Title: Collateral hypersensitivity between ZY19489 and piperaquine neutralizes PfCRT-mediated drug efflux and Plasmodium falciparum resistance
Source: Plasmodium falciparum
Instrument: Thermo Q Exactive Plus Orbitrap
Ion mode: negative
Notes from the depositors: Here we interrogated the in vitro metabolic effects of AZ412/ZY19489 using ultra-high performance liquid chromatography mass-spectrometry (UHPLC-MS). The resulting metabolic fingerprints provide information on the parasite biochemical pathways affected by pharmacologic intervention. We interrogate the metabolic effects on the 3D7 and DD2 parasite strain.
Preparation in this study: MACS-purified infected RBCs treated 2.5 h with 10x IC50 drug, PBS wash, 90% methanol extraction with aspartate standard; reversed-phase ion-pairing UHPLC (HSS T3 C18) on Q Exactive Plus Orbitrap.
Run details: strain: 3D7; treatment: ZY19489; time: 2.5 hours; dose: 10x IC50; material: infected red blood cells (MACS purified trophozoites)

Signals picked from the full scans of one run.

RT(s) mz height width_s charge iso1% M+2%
1216 358.240 6.9e4 4 - - -
1216 391.239 6.1e4 14 - - -
1216 578.419 5.9e4 3 - - -
1216 429.254 1.3e5 7 - - -
1216 349.191 1.1e5 6 - - -
1216 346.217 9.8e4 6 - - -
1216 443.270 7.8e4 10 - - -
1216 352.265 6.8e4 3 - - -
1216 386.293 6.5e4 9 - - -
1216 612.571 6.1e4 5 - - -
1217 465.299 3.8e5 9 1 27 -
1217 453.299 3.7e5 6 1 26 -
1217 448.308 2.8e5 5 1 29 -
1217 294.245 9.2e4 4 - - -
1217 285.219 6.5e4 5 - - -
1217 464.303 5.7e5 7 1 25 18
1217 418.327 2.4e5 16 - - -
1217 429.371 1.7e5 12 - - -
1217 416.265 1.7e5 5 - - -
1217 378.267 1.5e5 7 - - -
1217 345.196 8.2e4 11 - - -
1217 415.268 7.2e4 3 - - -
1217 345.277 6.0e4 6 - - -
1217 585.345 5.9e4 3 - - -
1218 296.224 4.1e5 13 1 17 -
1218 484.377 4.0e5 5 1 30 -
1218 281.224 2.6e5 6 - - -
1218 361.251 2.6e5 6 - - -
1218 449.082 1.3e5 5 - - -
1218 440.259 1.2e5 16 - - -
1218 508.413 1.1e5 5 - - -
1218 525.429 7.9e4 9 - - -
1218 313.240 7.8e4 5 - - -
1218 306.185 7.3e4 3 - - -
1218 330.209 7.0e4 9 - - -
1218 336.218 7.0e4 23 - - -
1218 360.277 6.7e4 7 - - -
1218 399.243 6.2e4 2 - - -
1218 487.319 6.0e4 11 - - -
1219 465.371 3.9e5 5 1 31 -
1219 405.254 3.6e5 9 - - -
1219 460.333 2.9e5 5 1 24 -
1219 332.201 2.6e5 5 - - -
1219 491.361 1.6e5 20 - - -
1219 434.293 1.1e5 6 - - -
1219 421.249 8.6e4 7 - - -
1219 334.198 8.2e4 3 - - -
1219 406.280 7.7e4 19 - - -
1219 352.214 6.6e4 2 - - -
1219 429.298 4.6e5 17 1 24 14
1219 449.175 3.3e5 15 1 26 30
1219 285.208 1.8e5 5 - - -
1219 388.228 1.6e5 7 - - -
1219 390.267 1.2e5 9 - - -
1219 407.251 1.2e5 7 - - -
1219 630.562 1.1e5 7 - - -
1219 438.360 1.1e5 7 - - -
1219 330.266 9.4e4 6 - - -
1219 359.272 8.3e4 6 - - -
1219 475.235 8.2e4 7 - - -
1219 343.298 7.4e4 7 - - -
1219 362.260 6.9e4 3 - - -
1219 469.403 6.8e4 2 - - -
1219 319.217 6.7e4 9 - - -
1219 470.362 6.2e4 4 - - -
1220 459.204 2.7e5 17 1 28 -
1220 277.229 1.9e5 5 - - -
1220 386.212 1.1e5 10 - - -
1220 413.276 1.1e5 7 - - -
1220 350.254 9.0e4 17 - - -
1220 396.325 8.2e4 4 - - -
1220 434.256 6.6e4 4 - - -
1220 286.240 5.9e4 5 - - -
1220 424.356 5.9e4 3 - - -
1220 457.403 6.2e5 15 - - -
1220 408.277 4.2e5 7 1 24 -
1220 568.508 3.4e5 10 1 34 -
1220 377.295 2.9e5 10 1 24 30
1220 386.304 1.7e5 7 - - -
1220 446.293 1.2e5 6 - - -
1220 347.248 9.3e4 9 - - -
1220 760.516 8.0e4 59 - - -
1220 281.196 7.5e4 11 - - -
1220 399.251 7.3e4 16 - - -
1220 419.270 6.9e4 37 - - -
1221 302.190 6.3e5 5 1 19 32
1221 449.304 5.1e5 18 1 29 -
1221 371.257 4.6e5 9 - - -
1221 377.259 2.4e5 7 - - -
1221 347.212 2.1e5 5 - - -
1221 426.243 1.4e5 6 - - -
1221 347.230 1.3e5 5 - - -
1221 497.398 9.4e4 18 - - -
1221 410.377 9.4e4 4 - - -
1221 485.280 9.1e4 7 - - -
1221 349.228 9.0e4 13 - - -
1221 268.156 8.7e4 7 - - -
1221 375.261 7.8e4 5 - - -
1221 534.393 7.4e4 5 - - -
1221 470.333 7.1e4 3 - - -
1221 349.209 7.0e4 3 - - -
1221 379.256 6.9e4 5 - - -
1221 442.330 6.2e4 18 - - -
1221 435.288 6.4e5 7 1 26 -
1221 345.233 3.7e5 5 - - -
1221 341.282 1.4e5 13 - - -
1221 407.282 1.1e5 5 - - -
1221 383.329 1.1e5 5 - - -
1221 257.177 7.5e4 2 - - -
1221 486.429 6.9e4 4 - - -
1221 533.434 6.7e4 2 - - -
1221 414.243 6.5e4 6 - - -
1222 309.256 2.5e5 6 - - -
1222 430.330 2.3e5 14 - - -
1222 370.264 1.3e5 3 - - -
1222 308.201 1.2e5 5 - - -
1222 398.312 1.0e5 16 - - -
1222 257.213 9.9e4 9 - - -
1222 388.283 8.2e4 3 - - -
1222 580.435 8.1e4 9 - - -
1222 497.325 6.6e4 17 - - -
1222 509.325 6.2e4 7 - - -
1223 439.275 5.7e5 5 1 27 31
1223 272.224 3.2e5 6 1 16 -
1223 416.278 2.7e5 6 - - -
1223 461.304 1.9e5 10 1 30 -
1223 509.361 1.9e5 15 - - -
1223 387.288 1.9e5 73 - - -
1223 458.406 1.8e5 15 - - -
1223 424.272 1.8e5 10 - - -
1223 485.234 1.5e5 5 - - -
1223 417.254 1.4e5 6 - - -
1223 420.265 1.3e5 8 - - -
1223 326.243 9.5e4 5 - - -
1223 382.281 9.2e4 8 - - -
1223 442.302 7.2e4 5 - - -
1223 519.346 6.5e4 54 - - -
1223 445.285 6.3e4 8 - - -
1223 474.264 6.1e4 4 - - -
1223 331.240 6.0e4 11 - - -
1223 347.272 1.6e5 7 - - -
1223 537.429 1.5e5 5 - - -
1223 255.209 1.4e5 12 - - -
1223 505.330 8.4e4 46 - - -
1223 406.262 8.4e4 17 - - -
1223 442.338 8.2e4 14 - - -
1223 456.382 6.0e4 11 - - -
1224 443.387 3.1e5 11 1 27 -
1224 429.327 2.2e5 6 - - -
1224 439.356 2.0e5 7 1 28 -
1224 445.322 1.6e5 7 - - -
1224 418.294 1.0e5 6 - - -
1224 766.543 6.5e4 5 - - -
1224 431.324 6.2e4 2 - - -
1224 334.240 5.2e5 8 1 23 -
1224 375.237 2.5e5 5 - - -
1224 305.177 2.4e5 5 - - -
1224 384.233 1.6e5 6 - - -
1224 444.309 1.6e5 9 - - -
1224 529.349 1.4e5 5 - - -
1224 370.273 1.3e5 6 - - -
1224 417.290 1.3e5 10 - - -
1224 619.438 1.2e5 3 - - -
1224 624.498 1.1e5 4 - - -
1224 381.241 7.3e4 6 - - -
1225 376.233 5.5e5 5 1 11 -
1225 554.528 2.5e5 6 1 32 -
1225 416.303 1.5e5 7 - - -
1225 410.304 1.2e5 6 - - -
1225 277.182 8.7e4 17 - - -
1225 384.288 6.0e4 5 - - -
1226 398.256 1.9e5 12 - - -
1226 336.303 1.5e5 6 - - -
1226 414.335 1.0e5 6 - - -
1226 418.244 6.5e4 3 - - -
1226 346.261 5.0e5 6 1 19 15
1226 288.219 2.8e5 9 - - -
1226 307.160 1.8e5 5 - - -
1226 348.196 9.2e4 6 - - -
1226 400.272 7.7e4 53 - - -
1226 319.189 6.9e4 2 - - -
1227 397.272 4.9e5 8 1 22 -
1227 262.182 4.5e5 5 1 16 -
1227 415.356 3.7e5 6 1 23 -
1227 353.319 3.7e5 6 1 20 -
1227 392.246 3.3e5 7 1 27 -
1227 441.371 2.0e5 10 - - -
1227 422.293 1.6e5 23 - - -
1227 494.398 1.5e5 9 - - -
1227 320.183 1.2e5 5 - - -
1227 457.292 9.0e4 5 - - -
1227 405.291 8.7e4 6 - - -
1227 391.311 7.7e4 4 - - -
1227 498.357 5.9e4 7 - - -
1227 479.314 5.0e5 6 1 24 -
1227 466.367 3.3e5 6 1 27 -
1227 333.233 3.2e5 5 - - -
1227 417.298 1.1e5 14 - - -
1227 335.230 1.0e5 5 - - -
1227 410.293 8.2e4 35 - - -
1227 304.193 6.2e4 5 - - -
1228 375.243 5.7e5 6 1 18 33
1228 336.256 2.3e5 27 - - -
1228 291.180 8.1e4 3 - - -
1228 279.245 7.9e4 3 - - -
1228 458.269 7.4e4 6 - - -
1228 452.304 6.7e4 5 - - -
1228 457.330 2.0e5 7 - - -
1228 420.277 1.6e5 34 - - -
1228 554.492 1.5e5 20 - - -
1228 460.369 1.1e5 6 - - -
1228 525.429 7.7e4 4 - - -
1228 422.340 6.8e4 5 - - -
1229 465.299 4.3e5 6 1 28 -
1229 441.291 1.4e5 11 - - -
1229 369.314 9.6e4 9 - - -
1229 508.413 9.0e4 6 - - -
1229 364.262 7.8e4 5 - - -
1229 381.314 7.3e4 5 - - -
1229 368.201 6.4e4 7 - - -
1230 437.340 3.8e5 12 1 25 -
1230 370.261 1.8e5 21 - - -
1230 384.277 1.7e5 32 - - -
1230 408.260 1.4e5 5 - - -
1230 467.387 1.3e5 14 - - -
1230 315.255 1.2e5 5 - - -
1230 372.277 1.1e5 16 - - -
1230 433.358 1.0e5 8 - - -
1230 386.276 8.9e4 6 - - -
1230 413.297 8.8e4 3 - - -
1230 470.398 8.0e4 20 - - -
1230 350.254 6.7e4 10 - - -
1230 460.291 6.3e4 3 - - -
1230 335.212 4.1e5 10 - - -
1230 320.224 4.1e5 6 1 21 -
1230 405.315 3.7e5 6 1 18 -
1230 337.210 1.3e5 11 - - -
1230 375.280 1.2e5 21 - - -
1230 390.340 1.2e5 5 - - -
1230 441.254 1.1e5 8 - - -
1230 407.264 7.5e4 3 - - -
1230 391.298 6.2e4 15 - - -
1231 424.345 5.4e5 6 1 28 -
1231 446.276 3.0e5 5 - - -
1231 298.240 2.5e5 8 - - -
1231 405.277 2.4e5 28 - - -
1231 323.272 2.0e5 12 - - -
1231 445.279 1.5e5 5 - - -
1231 491.351 1.1e5 40 - - -
1231 449.340 1.1e5 32 - - -
1231 380.293 9.0e4 8 - - -
1231 410.366 8.7e4 10 - - -
1231 442.294 7.2e4 10 - - -
1231 426.243 6.9e4 6 - - -
1231 300.238 6.6e4 7 - - -
1231 391.262 6.3e4 23 - - -
1231 473.397 6.0e4 10 - - -
1231 404.282 4.9e5 5 1 23 -
1231 332.225 4.6e5 12 1 20 -
1231 440.259 3.8e5 5 1 30 40
1231 379.275 9.7e4 6 - - -
1231 257.213 7.5e4 3 - - -
1231 321.220 6.7e4 3 - - -
1232 254.177 1.1e5 6 - - -
1232 507.345 8.9e4 74 - - -
1232 374.235 1.7e5 6 - - -
1232 404.223 8.8e4 5 - - -
1232 369.249 8.7e4 5 - - -
1233 423.288 2.6e5 14 1 25 -
1233 378.230 2.2e5 7 - - -
1233 316.170 1.9e5 5 - - -
1233 326.199 1.9e5 5 - - -
1233 537.393 1.5e5 7 - - -
1233 295.240 6.4e4 5 - - -
1233 318.167 6.1e4 2 - - -
1233 410.312 5.9e4 7 - - -
1234 523.377 6.1e5 5 1 29 -
1234 419.294 5.2e5 8 1 21 -
1234 254.250 3.1e5 5 1 16 -
1234 362.235 2.0e5 9 - - -
1234 493.330 1.5e5 23 - - -
1234 443.270 8.9e4 17 - - -
1234 496.341 6.5e4 23 - - -
1234 559.354 6.5e4 3 - - -
1234 407.293 3.4e5 11 1 27 -
1234 433.309 3.1e5 6 1 25 -
1234 373.264 2.9e5 6 1 18 28
1234 371.329 2.6e5 6 1 24 -
1234 463.303 2.1e5 6 - - -
1234 467.314 1.6e5 60 - - -
1234 393.255 1.4e5 6 - - -
1234 462.306 1.3e5 6 - - -
1234 437.376 1.0e5 5 - - -
1234 469.286 9.5e4 9 - - -
1234 362.271 9.3e4 5 - - -
1234 426.288 7.0e4 20 - - -
1234 418.299 6.5e4 3 - - -
1234 485.386 6.5e4 4 - - -
1234 408.241 6.4e4 5 - - -
1234 433.346 6.3e4 3 - - -
1234 460.333 6.3e4 6 - - -
1235 414.299 4.9e5 6 1 23 -
1235 401.259 2.9e5 11 - - -
1235 398.293 2.4e5 16 - - -
1235 475.320 1.2e5 25 - - -
1235 486.393 9.2e4 5 - - -
1235 746.509 7.9e4 51 - - -
1235 285.227 7.2e4 8 - - -
1235 477.371 6.9e4 7 - - -
1235 416.314 6.7e4 11 - - -
1235 399.244 6.6e4 11 - - -
1235 290.177 6.1e4 3 - - -
1235 481.403 6.3e5 13 1 29 -
1235 313.182 3.9e5 5 1 26 -
1235 305.177 2.0e5 6 - - -
1235 414.316 1.3e5 8 - - -
1235 372.241 1.0e5 8 - - -
1235 374.248 9.9e4 8 - - -
1235 403.256 8.3e4 9 - - -
1235 535.377 7.8e4 42 - - -
1235 447.309 6.8e4 5 - - -
1236 676.166 1.2e5 7 - - -
1236 407.251 6.8e4 12 - - -
1236 648.170 6.4e4 5 - - -
1237 355.298 5.3e5 7 1 23 -
1237 439.275 2.5e5 5 1 25 33
1237 420.361 1.5e5 6 - - -
1237 447.325 1.1e5 8 - - -
1237 399.361 1.0e5 7 - - -
1237 334.204 6.3e4 4 - - -
1237 429.371 1.9e5 8 1 31 -
1237 468.346 9.5e4 13 - - -
1237 489.335 8.5e4 60 - - -
1237 420.325 6.7e4 24 - - -
1237 533.434 6.5e4 4 - - -
1237 472.414 6.3e4 5 - - -
1238 493.403 6.4e4 5 - - -
1238 408.260 6.1e4 3 - - -
1238 389.283 2.5e5 6 1 25 -
1238 366.266 1.9e5 13 - - -
1238 453.291 1.3e5 7 - - -
1238 402.288 8.7e4 8 - - -
1238 349.228 7.4e4 12 - - -
1239 473.220 4.6e5 5 1 31 -
1239 455.387 4.2e5 6 1 31 -
1239 477.335 3.4e5 7 1 29 -
1239 433.249 1.7e5 5 - - -
1239 517.441 1.5e5 10 - - -
1239 344.225 8.3e4 5 - - -
1239 322.240 2.5e5 12 1 24 -
1239 471.265 9.1e4 13 - - -
1239 485.223 7.2e4 12 - - -
1239 363.303 7.1e4 6 - - -
1239 410.341 6.8e4 4 - - -
1240 271.229 5.6e5 8 1 18 -
1240 428.259 1.5e5 5 - - -
1240 299.224 1.3e5 5 - - -
1240 452.304 1.0e5 6 - - -
1240 454.331 1.0e5 11 - - -
1240 556.435 9.3e4 13 - - -
1240 332.261 8.6e4 4 - - -
1240 461.325 6.3e4 4 - - -
1240 350.319 6.0e4 3 - - -
1241 455.270 1.7e5 24 1 26 28
1241 532.390 7.9e4 8 - - -
1241 261.198 7.1e4 4 - - -
1241 475.296 6.4e4 12 - - -
1241 316.251 1.1e5 8 - - -
1241 476.292 8.3e4 4 - - -
1241 417.291 6.1e4 8 - - -
1242 421.309 5.9e5 9 1 23 -
1242 309.175 4.2e5 5 1 16 -
1242 415.356 3.5e5 6 1 26 -
1242 498.429 3.3e5 21 1 29 -
1242 256.193 2.7e5 5 - - -
1242 411.361 1.9e5 6 - - -
1242 447.363 1.9e5 4 - - -
1242 531.457 1.8e5 9 1 26 -
1242 745.505 1.7e5 57 - - -
1242 440.315 1.7e5 5 - - -
1242 431.306 1.3e5 8 - - -
1242 428.322 8.6e4 38 - - -
1242 400.320 8.1e4 6 - - -
1242 554.419 5.9e4 12 - - -
1242 414.335 5.4e5 5 1 23 -
1242 390.291 2.7e5 5 - - -
1242 403.239 2.2e5 10 - - -
1242 333.256 9.1e4 17 - - -
1242 329.282 7.3e4 6 - - -
1242 405.236 6.6e4 8 - - -
1243 449.304 4.9e5 6 1 27 -
1243 348.256 3.4e5 7 1 23 -
1243 252.161 2.6e5 6 - - -
1243 354.314 1.3e5 6 - - -
1243 392.288 8.0e4 3 - - -
1244 328.251 4.2e5 6 1 17 -
1244 485.281 1.7e5 5 - - -
1244 297.244 1.4e5 6 - - -
1244 433.358 1.2e5 6 - - -
1244 470.370 6.6e4 11 - - -
